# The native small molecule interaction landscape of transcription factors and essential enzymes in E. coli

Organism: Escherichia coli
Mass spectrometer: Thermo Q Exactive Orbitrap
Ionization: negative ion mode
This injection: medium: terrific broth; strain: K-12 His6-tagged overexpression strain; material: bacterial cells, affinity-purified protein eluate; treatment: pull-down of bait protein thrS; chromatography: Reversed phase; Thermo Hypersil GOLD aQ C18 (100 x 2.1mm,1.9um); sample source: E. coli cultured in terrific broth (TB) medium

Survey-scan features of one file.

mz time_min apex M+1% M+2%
369.155 9.73 1.1e5 - -
521.314 9.73 9.4e4 - -
355.176 9.75 1.1e5 - -
220.082 9.77 1.2e5 - -
154.050 9.77 1.2e5 - -
179.045 9.77 1.0e5 - -
212.092 9.77 9.7e4 - -
112.998 9.77 9.4e4 - -
135.893 9.79 1.3e5 - -
595.277 9.79 1.3e5 - -
581.317 9.79 1.2e5 - -
541.338 9.79 1.1e5 - -
294.182 9.85 1.1e5 - -
327.190 9.85 9.6e4 - -
152.967 9.85 9.5e4 - -
244.118 9.86 1.1e5 - -
139.006 9.90 9.6e4 - -
